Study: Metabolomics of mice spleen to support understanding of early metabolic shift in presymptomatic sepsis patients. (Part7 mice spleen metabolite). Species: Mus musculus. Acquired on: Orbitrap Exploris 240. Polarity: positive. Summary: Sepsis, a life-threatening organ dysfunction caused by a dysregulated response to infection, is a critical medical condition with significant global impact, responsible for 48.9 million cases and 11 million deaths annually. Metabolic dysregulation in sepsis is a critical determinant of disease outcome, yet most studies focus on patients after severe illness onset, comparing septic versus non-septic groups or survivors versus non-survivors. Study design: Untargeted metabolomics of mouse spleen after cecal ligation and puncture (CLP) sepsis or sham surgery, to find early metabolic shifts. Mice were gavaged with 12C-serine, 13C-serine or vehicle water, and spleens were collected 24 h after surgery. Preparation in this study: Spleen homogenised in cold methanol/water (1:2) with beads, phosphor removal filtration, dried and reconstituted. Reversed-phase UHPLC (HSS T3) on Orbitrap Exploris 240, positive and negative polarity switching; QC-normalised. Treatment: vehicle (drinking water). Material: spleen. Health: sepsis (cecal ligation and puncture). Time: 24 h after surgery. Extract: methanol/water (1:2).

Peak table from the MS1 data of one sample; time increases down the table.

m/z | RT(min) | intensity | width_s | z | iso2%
643.301 | 6.30 | 4.7e5 | 3 | 2 | -
507.912 | 6.30 | 4.3e5 | 3 | 3 | -
315.132 | 6.30 | 3.4e5 | 3 | - | -
463.775 | 6.30 | 3.2e5 | 3 | - | -
397.244 | 6.30 | 2.6e5 | 5 | - | -
518.557 | 6.30 | 2.6e5 | 3 | - | -
659.269 | 6.30 | 2.6e5 | 3 | 2 | -
70.313 | 6.30 | 2.1e5 | 3 | - | -
791.102 | 6.30 | 1.7e5 | 3 | - | -
403.713 | 6.31 | 1.1e6 | 3 | 2 | -
441.788 | 6.31 | 6.0e5 | 3 | 2 | -
358.207 | 6.31 | 5.3e5 | 3 | - | -
527.355 | 6.31 | 4.3e5 | 3 | - | -
761.364 | 6.31 | 3.2e5 | 3 | 2 | -
430.303 | 6.31 | 3.0e5 | 3 | - | -
777.333 | 6.31 | 2.0e5 | 3 | - | -
743.790 | 6.31 | 2.0e5 | 3 | - | -
330.212 | 6.31 | 1.8e5 | 4 | - | -
346.234 | 6.31 | 1.6e5 | 9 | - | -
742.765 | 6.31 | 1.5e5 | 3 | - | -
70.065 | 6.31 | 1.4e5 | 7 | - | -
72.081 | 6.32 | 1.4e6 | 3 | - | -
324.189 | 6.32 | 1.3e6 | 3 | - | -
213.160 | 6.32 | 1.1e6 | 3 | - | -
658.690 | 6.32 | 1.0e6 | 3 | 3 | -
700.839 | 6.32 | 7.3e5 | 3 | 2 | -
331.095 | 6.32 | 5.2e5 | 3 | - | -
185.165 | 6.32 | 4.1e5 | 3 | - | -
227.175 | 6.32 | 3.0e5 | 5 | - | -
269.126 | 6.32 | 2.9e5 | 3 | - | -
169.086 | 6.32 | 2.7e5 | 5 | - | -
456.318 | 6.32 | 1.4e5 | 3 | - | -
267.134 | 6.33 | 1.5e6 | 3 | - | -
330.142 | 6.33 | 1.3e6 | 3 | - | -
878.815 | 6.33 | 1.2e6 | 3 | 3 | -
467.562 | 6.33 | 9.5e5 | 3 | 3 | -
380.218 | 6.33 | 8.1e5 | 3 | - | -
381.729 | 6.33 | 6.4e5 | 2 | 2 | -
743.910 | 6.33 | 6.3e5 | 3 | 2 | -
665.109 | 6.33 | 6.2e5 | 3 | - | -
239.137 | 6.33 | 5.7e5 | 3 | - | -
492.298 | 6.33 | 5.6e5 | 3 | 2 | -
132.102 | 6.33 | 5.1e5 | 3 | - | -
664.858 | 6.33 | 4.6e5 | 3 | 2 | -
467.225 | 6.33 | 4.1e5 | 2 | - | -
232.168 | 6.33 | 3.7e5 | 3 | - | -
672.842 | 6.33 | 3.5e5 | 3 | 2 | -
528.093 | 6.33 | 3.5e5 | 3 | - | -
527.892 | 6.33 | 3.3e5 | 3 | - | -
289.116 | 6.33 | 3.3e5 | 3 | - | -
496.275 | 6.33 | 3.2e5 | 3 | 3 | -
187.108 | 6.33 | 3.0e5 | 5 | - | -
575.086 | 6.33 | 2.8e5 | 3 | - | -
766.110 | 6.33 | 2.4e5 | 3 | - | -
548.269 | 6.33 | 2.4e5 | 3 | - | -
665.610 | 6.33 | 2.2e5 | 3 | - | -
596.356 | 6.33 | 2.0e5 | 3 | - | -
909.228 | 6.33 | 1.7e5 | 3 | - | -
211.144 | 6.33 | 1.6e5 | 6 | - | -
468.104 | 6.33 | 1.6e5 | 5 | - | -
579.647 | 6.33 | 1.5e5 | 3 | - | -
687.368 | 6.33 | 1.3e5 | 3 | - | -
443.883 | 6.34 | 8.0e5 | 3 | 3 | -
295.165 | 6.34 | 8.0e5 | 3 | - | -
452.730 | 6.34 | 6.9e5 | 3 | 2 | -
729.350 | 6.34 | 6.4e5 | 3 | 2 | -
486.569 | 6.34 | 6.2e5 | 3 | 3 | -
665.320 | 6.34 | 5.6e5 | 3 | 2 | -
269.095 | 6.34 | 5.5e5 | 3 | - | -
432.282 | 6.34 | 5.4e5 | 3 | - | -
673.093 | 6.34 | 4.8e5 | 3 | 2 | -
353.722 | 6.34 | 4.6e5 | 3 | - | -
782.104 | 6.34 | 4.5e5 | 3 | - | -
338.148 | 6.34 | 4.2e5 | 5 | - | -
475.278 | 6.34 | 3.4e5 | 3 | - | -
316.223 | 6.34 | 2.8e5 | 3 | - | -
678.589 | 6.34 | 1.9e5 | 3 | - | -
678.338 | 6.34 | 1.7e5 | 3 | 2 | -
540.363 | 6.34 | 1.5e5 | 3 | - | -
259.105 | 6.36 | 1.4e6 | 3 | - | -
681.372 | 6.36 | 1.2e6 | 3 | - | -
681.121 | 6.36 | 7.6e5 | 3 | 2 | -
557.946 | 6.36 | 6.9e5 | 3 | 3 | -
292.129 | 6.36 | 6.7e5 | 2 | - | -
574.641 | 6.36 | 6.5e5 | 3 | 3 | -
693.831 | 6.36 | 6.4e5 | 3 | 2 | -
481.751 | 6.36 | 5.0e5 | 2 | - | -
199.144 | 6.36 | 4.3e5 | 4 | - | -
681.873 | 6.36 | 4.3e5 | 3 | - | -
183.102 | 6.36 | 3.3e5 | 6 | - | -
418.265 | 6.36 | 3.1e5 | 3 | - | -
907.825 | 6.36 | 2.6e5 | 3 | 3 | -
172.133 | 6.36 | 2.4e5 | 3 | - | -
417.217 | 6.36 | 2.1e5 | 4 | - | -
503.963 | 6.36 | 1.5e5 | 3 | - | -
844.126 | 6.36 | 1.3e5 | 3 | - | -
517.269 | 6.37 | 1.2e6 | 3 | 2 | -
327.201 | 6.37 | 1.2e6 | 3 | - | -
663.118 | 6.37 | 1.2e6 | 3 | 2 | -
662.867 | 6.37 | 8.6e5 | 3 | 2 | -
462.890 | 6.37 | 5.2e5 | 3 | 3 | -
546.267 | 6.37 | 4.4e5 | 3 | 2 | -
393.213 | 6.37 | 2.5e5 | 4 | - | -
627.833 | 6.37 | 2.3e5 | 3 | - | -
699.131 | 6.37 | 2.2e5 | 2 | - | -
699.382 | 6.37 | 1.9e5 | 3 | - | -
414.872 | 6.38 | 1.0e6 | 3 | 3 | -
319.140 | 6.38 | 6.5e5 | 3 | - | -
621.805 | 6.38 | 5.9e5 | 3 | 2 | -
569.330 | 6.38 | 1.3e5 | 3 | - | -
329.150 | 6.39 | 1.1e6 | 3 | - | -
272.186 | 6.39 | 9.2e5 | 3 | - | -
582.775 | 6.39 | 8.9e5 | 3 | 2 | -
433.879 | 6.39 | 8.0e5 | 3 | 3 | -
188.152 | 6.39 | 7.7e5 | 3 | - | -
333.156 | 6.39 | 6.4e5 | 3 | - | -
384.549 | 6.39 | 3.9e5 | 2 | - | -
253.164 | 6.39 | 3.8e5 | 3 | - | -
261.127 | 6.39 | 3.4e5 | 5 | - | -
483.293 | 6.39 | 3.3e5 | 3 | - | -
724.066 | 6.39 | 3.2e5 | 3 | - | -
400.255 | 6.39 | 2.9e5 | 3 | - | -
416.212 | 6.39 | 2.5e5 | 3 | - | -
495.769 | 6.39 | 2.4e5 | 3 | - | -
262.118 | 6.39 | 2.2e5 | 3 | - | -
684.876 | 6.39 | 2.2e5 | 3 | - | -
757.381 | 6.40 | 5.5e5 | 3 | 2 | -
811.449 | 6.40 | 3.2e5 | 3 | 2 | -
801.422 | 6.40 | 2.6e5 | 3 | - | -
802.091 | 6.40 | 1.5e5 | 2 | - | -
785.891 | 6.41 | 1.4e6 | 3 | 2 | -
720.638 | 6.41 | 1.3e6 | 3 | 2 | -
295.129 | 6.41 | 1.0e6 | 3 | 1 | -
121.065 | 6.41 | 6.2e5 | 3 | - | -
439.266 | 6.41 | 4.6e5 | 3 | - | -
583.350 | 6.41 | 4.5e5 | 3 | 3 | -
131.049 | 6.41 | 3.8e5 | 3 | - | -
577.113 | 6.41 | 2.8e5 | 3 | - | -
726.384 | 6.41 | 2.6e5 | 3 | - | -
576.712 | 6.41 | 2.6e5 | 3 | - | -
601.322 | 6.41 | 2.5e5 | 7 | 2 | -
736.713 | 6.41 | 2.4e5 | 3 | 3 | -
726.635 | 6.41 | 2.2e5 | 4 | - | -
568.327 | 6.41 | 2.1e5 | 3 | 2 | -
458.309 | 6.41 | 1.8e5 | 3 | - | -
961.519 | 6.41 | 1.6e5 | 3 | - | -
387.206 | 6.41 | 1.6e5 | 5 | - | -
692.361 | 6.42 | 8.1e5 | 3 | 1 | -
306.145 | 6.42 | 6.6e5 | 3 | - | -
149.074 | 6.42 | 5.7e5 | 3 | - | -
413.761 | 6.42 | 5.1e5 | 3 | - | -
301.119 | 6.42 | 4.5e5 | 3 | - | -
581.790 | 6.42 | 3.8e5 | 3 | 2 | -
279.136 | 6.42 | 3.1e5 | 3 | - | -
590.311 | 6.42 | 2.0e5 | 5 | - | -
402.233 | 6.43 | 8.7e5 | 3 | - | -
371.229 | 6.43 | 8.5e5 | 3 | 1 | -
412.259 | 6.43 | 5.2e5 | 3 | 3 | -
393.211 | 6.43 | 3.9e5 | 3 | - | -
326.207 | 6.43 | 3.2e5 | 3 | - | -
594.022 | 6.43 | 2.8e5 | 3 | - | -
366.202 | 6.43 | 1.6e5 | 5 | - | -
742.647 | 6.44 | 3.3e5 | 3 | - | -
390.740 | 6.44 | 2.9e5 | 3 | - | -
876.705 | 6.44 | 2.6e5 | 2 | 2 | -
374.239 | 6.44 | 1.7e5 | 3 | - | -
519.627 | 6.46 | 1.3e6 | 3 | 3 | -
778.937 | 6.46 | 1.1e6 | 3 | 2 | -
302.150 | 6.46 | 1.1e6 | 3 | 1 | -
85.328 | 6.46 | 1.0e6 | 2 | - | -
794.906 | 6.46 | 9.6e5 | 3 | 2 | -
530.273 | 6.46 | 9.6e5 | 3 | 3 | -
724.393 | 6.46 | 7.2e5 | 2 | - | -
724.643 | 6.46 | 5.5e5 | 5 | - | -
491.241 | 6.46 | 4.7e5 | 2 | 3 | -
81.070 | 6.46 | 4.0e5 | 3 | - | -
763.399 | 6.46 | 3.5e5 | 3 | 1 | -
724.142 | 6.46 | 3.4e5 | 3 | - | -
85.440 | 6.46 | 3.4e5 | 3 | - | -
876.954 | 6.46 | 3.0e5 | 3 | 2 | -
724.894 | 6.46 | 2.8e5 | 3 | - | -
127.075 | 6.46 | 2.8e5 | 3 | - | -
514.731 | 6.46 | 2.8e5 | 3 | - | -
537.599 | 6.46 | 2.7e5 | 3 | - | -
742.898 | 6.46 | 2.7e5 | 3 | - | -
579.716 | 6.46 | 2.5e5 | 3 | - | -
529.938 | 6.46 | 2.3e5 | 6 | - | -
389.588 | 6.46 | 2.0e5 | 4 | - | -
705.390 | 6.46 | 1.8e5 | 3 | 3 | -
109.065 | 6.46 | 1.7e5 | 3 | - | -
104.071 | 6.46 | 1.5e5 | 4 | - | -
647.115 | 6.46 | 1.3e5 | 4 | - | -
234.133 | 6.47 | 9.9e5 | 3 | - | -
472.276 | 6.47 | 8.4e5 | 3 | - | -
644.341 | 6.47 | 5.6e5 | 3 | 2 | -
596.834 | 6.47 | 4.7e5 | 3 | - | -
652.854 | 6.47 | 4.7e5 | 4 | 2 | -
421.256 | 6.47 | 4.2e5 | 3 | - | -
600.824 | 6.47 | 3.3e5 | 3 | - | -
583.377 | 6.47 | 2.9e5 | 5 | 2 | -
